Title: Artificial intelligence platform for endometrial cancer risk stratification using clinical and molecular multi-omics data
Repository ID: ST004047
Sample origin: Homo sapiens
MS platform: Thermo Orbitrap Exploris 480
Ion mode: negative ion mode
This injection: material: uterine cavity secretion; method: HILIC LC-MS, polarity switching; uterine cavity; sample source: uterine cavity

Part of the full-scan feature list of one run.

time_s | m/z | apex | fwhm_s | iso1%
325 | 160.062 | 3.1e5 | 7 | -
325 | 230.067 | 2.7e5 | 8 | -
326 | 141.017 | 4.1e6 | 29 | 6
326 | 229.083 | 2.9e6 | 18 | 12
326 | 72.993 | 1.2e6 | 11 | -
326 | 187.072 | 1.0e6 | 5 | -
326 | 820.875 | 9.8e5 | 10 | -
326 | 527.215 | 7.1e5 | 5 | 26
326 | 301.152 | 6.7e5 | 5 | -
326 | 95.095 | 4.5e5 | 7 | -
326 | 947.787 | 4.4e5 | 3 | -
326 | 145.062 | 4.3e5 | 7 | -
326 | 937.809 | 3.7e5 | 8 | -
326 | 204.051 | 3.2e5 | 13 | -
326 | 310.174 | 3.0e5 | 14 | -
326 | 377.100 | 3.0e5 | 15 | -
326 | 221.067 | 3.0e5 | 10 | -
326 | 968.887 | 2.8e5 | 4 | -
326 | 162.077 | 2.7e5 | 7 | -
326 | 149.046 | 2.8e6 | 7 | -
326 | 161.046 | 1.8e6 | 26 | -
326 | 127.051 | 7.1e5 | 6 | -
326 | 131.035 | 5.3e5 | 16 | -
326 | 899.799 | 4.0e5 | 9 | -
326 | 901.797 | 3.5e5 | 7 | -
326 | 200.093 | 3.2e5 | 7 | -
326 | 248.973 | 3.1e5 | 121 | -
326 | 443.252 | 3.0e5 | 3 | -
326 | 993.935 | 2.9e5 | 5 | -
326 | 494.274 | 2.7e5 | 5 | -
327 | 134.895 | 3.7e6 | 3 | -
327 | 136.892 | 1.2e6 | 3 | -
327 | 208.985 | 5.2e5 | 14 | -
327 | 320.053 | 4.5e5 | 5 | -
327 | 135.895 | 3.4e5 | 6 | -
327 | 129.067 | 3.4e5 | 5 | -
327 | 298.070 | 3.2e5 | 10 | -
327 | 893.871 | 3.0e5 | 10 | -
328 | 155.046 | 1.1e6 | 9 | -
328 | 171.078 | 9.0e5 | 9 | -
328 | 189.088 | 4.8e5 | 5 | -
328 | 111.056 | 4.1e5 | 5 | -
328 | 366.109 | 1.4e6 | 12 | -
328 | 632.377 | 7.2e5 | 6 | 45
328 | 128.072 | 3.5e5 | 9 | -
329 | 253.131 | 1.7e6 | 7 | 13
329 | 154.087 | 7.7e5 | 6 | -
329 | 159.077 | 6.9e5 | 6 | -
329 | 143.083 | 6.1e5 | 7 | 20
329 | 624.145 | 3.0e5 | 16 | -
329 | 232.065 | 2.8e5 | 6 | -
330 | 196.073 | 1.1e6 | 5 | 8
330 | 138.067 | 8.5e5 | 6 | -
330 | 416.215 | 3.4e5 | 5 | -
330 | 110.072 | 3.1e5 | 6 | -
330 | 154.062 | 7.1e5 | 6 | -
330 | 275.054 | 3.8e5 | 11 | -
330 | 409.221 | 2.7e5 | 5 | -
331 | 157.098 | 1.8e6 | 6 | -
331 | 327.181 | 1.6e6 | 17 | -
331 | 309.171 | 9.7e5 | 19 | -
331 | 72.993 | 8.2e5 | 3 | -
331 | 98.025 | 7.0e5 | 49 | -
331 | 245.078 | 3.5e5 | 5 | -
331 | 114.061 | 3.2e5 | 7 | -
331 | 929.886 | 2.9e5 | 7 | -
331 | 326.197 | 2.7e5 | 17 | -
331 | 213.113 | 2.6e5 | 4 | -
332 | 128.035 | 1.9e6 | 4 | -
332 | 134.047 | 1.6e6 | 17 | -
332 | 242.044 | 1.5e6 | 5 | 7
332 | 219.099 | 9.6e5 | 5 | -
332 | 226.120 | 9.4e5 | 11 | 11
332 | 1018.923 | 6.2e5 | 8 | 44
332 | 203.056 | 5.3e5 | 5 | -
332 | 293.176 | 4.5e5 | 17 | 17
332 | 133.014 | 3.9e5 | 19 | -
332 | 221.155 | 2.9e5 | 20 | -
332 | 81.046 | 2.7e5 | 5 | -
332 | 461.081 | 2.6e5 | 5 | -
332 | 126.905 | 3.4e6 | 3 | -
332 | 224.056 | 1.3e6 | 5 | 10
332 | 282.084 | 1.0e6 | 6 | 11
332 | 307.067 | 5.9e5 | 5 | -
332 | 147.030 | 4.8e5 | 7 | -
332 | 387.120 | 3.5e5 | 4 | -
333 | 215.067 | 7.4e5 | 5 | -
333 | 220.083 | 5.4e5 | 5 | -
333 | 195.089 | 4.9e5 | 6 | -
334 | 304.034 | 2.8e6 | 5 | 12
334 | 336.060 | 2.2e6 | 5 | 11
334 | 166.013 | 7.8e5 | 6 | -
334 | 772.436 | 2.6e5 | 5 | -
334 | 323.079 | 1.6e6 | 5 | 13
334 | 314.018 | 2.9e5 | 6 | -
335 | 136.033 | 3.5e6 | 11 | -
335 | 279.053 | 9.5e5 | 5 | 14
335 | 322.083 | 4.6e5 | 6 | -
335 | 201.113 | 3.9e5 | 5 | -
335 | 89.026 | 2.9e5 | 10 | -
336 | 101.024 | 2.1e6 | 13 | -
336 | 145.014 | 1.9e6 | 6 | 6
336 | 165.005 | 9.3e5 | 5 | -
336 | 137.034 | 7.8e5 | 11 | -
336 | 323.060 | 3.8e5 | 7 | -
336 | 168.018 | 3.3e5 | 5 | -
336 | 375.114 | 2.8e5 | 8 | -
336 | 103.040 | 1.2e6 | 8 | -
336 | 335.049 | 8.0e5 | 5 | -
336 | 325.040 | 6.5e5 | 4 | -
336 | 124.015 | 5.0e5 | 6 | -
336 | 159.041 | 3.7e5 | 6 | -
336 | 357.031 | 3.7e5 | 4 | -
336 | 313.023 | 3.1e5 | 7 | -
338 | 337.075 | 7.5e5 | 7 | -
338 | 282.026 | 7.1e5 | 9 | -
338 | 181.060 | 3.2e5 | 9 | -
338 | 515.103 | 3.8e5 | 5 | 26
339 | 955.910 | 2.0e6 | 10 | 29
339 | 189.088 | 2.7e5 | 6 | -
340 | 220.007 | 1.6e6 | 13 | -
340 | 193.986 | 1.1e6 | 5 | -
340 | 136.964 | 5.9e5 | 5 | -
340 | 135.037 | 4.8e5 | 7 | -
340 | 128.035 | 3.1e6 | 7 | -
340 | 241.012 | 1.1e6 | 5 | -
340 | 324.168 | 4.9e5 | 6 | -
340 | 402.200 | 2.7e5 | 5 | -
340 | 446.226 | 2.7e5 | 5 | -
341 | 172.025 | 1.9e6 | 6 | 7
342 | 359.125 | 1.9e6 | 5 | 23
342 | 175.072 | 5.3e5 | 6 | -
342 | 122.072 | 3.3e5 | 7 | -
342 | 116.929 | 1.6e6 | 13 | -
342 | 256.094 | 1.2e6 | 5 | 11
342 | 315.135 | 2.8e5 | 4 | -
343 | 267.110 | 5.0e5 | 5 | -
344 | 265.094 | 4.7e5 | 5 | -
344 | 225.990 | 3.8e5 | 6 | -
344 | 306.040 | 2.9e5 | 5 | -
344 | 221.035 | 2.7e5 | 5 | -
344 | 207.051 | 1.0e6 | 8 | 8
344 | 449.204 | 3.2e5 | 4 | 23
345 | 102.056 | 2.6e6 | 8 | 5
345 | 149.046 | 1.1e6 | 5 | -
346 | 103.040 | 1.1e6 | 7 | -
346 | 74.025 | 8.2e5 | 29 | -
346 | 370.162 | 6.0e5 | 5 | 17
346 | 191.056 | 4.8e5 | 7 | -
346 | 114.020 | 9.4e5 | 3 | -
346 | 125.018 | 7.9e5 | 8 | -
347 | 205.083 | 5.8e5 | 6 | -
347 | 232.083 | 4.5e5 | 5 | -
347 | 319.097 | 3.1e5 | 5 | -
347 | 272.125 | 2.8e5 | 7 | -
347 | 98.007 | 2.7e5 | 8 | -
348 | 215.104 | 3.4e5 | 8 | -
348 | 158.010 | 3.3e6 | 5 | 5
348 | 415.184 | 3.1e6 | 6 | 19
348 | 115.004 | 1.3e6 | 6 | 5
348 | 114.020 | 9.9e5 | 5 | -
348 | 518.102 | 8.7e5 | 10 | 25
348 | 325.152 | 6.6e5 | 6 | 14
348 | 185.020 | 4.6e5 | 5 | -
348 | 293.115 | 2.9e5 | 5 | -
349 | 279.099 | 1.3e6 | 5 | 18
349 | 242.078 | 5.3e5 | 5 | 10
349 | 327.087 | 2.6e5 | 11 | -
350 | 378.104 | 3.7e6 | 6 | 16
350 | 187.098 | 1.6e6 | 5 | 9
350 | 202.083 | 4.5e5 | 5 | -
350 | 395.205 | 4.4e5 | 5 | 21
350 | 599.305 | 5.5e5 | 5 | 35
352 | 321.083 | 2.4e6 | 5 | 13
352 | 103.040 | 1.2e6 | 7 | -
352 | 572.115 | 3.8e5 | 5 | 28
352 | 241.012 | 3.4e5 | 7 | -
352 | 345.109 | 8.2e5 | 5 | 19
352 | 230.013 | 6.8e5 | 6 | -
352 | 377.136 | 5.9e5 | 5 | 21
352 | 257.130 | 5.5e5 | 5 | 18
352 | 307.067 | 4.0e5 | 5 | -
353 | 224.056 | 1.3e6 | 5 | 12
353 | 359.125 | 5.1e5 | 5 | 24
353 | 851.388 | 3.3e5 | 4 | 83
353 | 117.929 | 2.8e5 | 18 | -
354 | 312.002 | 2.3e6 | 3 | 7
354 | 116.929 | 2.3e6 | 12 | -
354 | 194.906 | 1.3e6 | 7 | -
354 | 315.042 | 3.8e5 | 9 | -
354 | 394.005 | 3.4e5 | 3 | -
354 | 236.953 | 2.9e5 | 13 | -
354 | 193.036 | 1.1e6 | 5 | 9
354 | 247.014 | 7.7e5 | 5 | -
354 | 122.000 | 6.4e5 | 5 | -
354 | 293.114 | 3.6e5 | 5 | 20
354 | 272.994 | 3.1e5 | 5 | -
355 | 141.017 | 3.0e6 | 5 | -
355 | 75.009 | 1.8e6 | 8 | -
355 | 145.062 | 6.4e5 | 7 | -
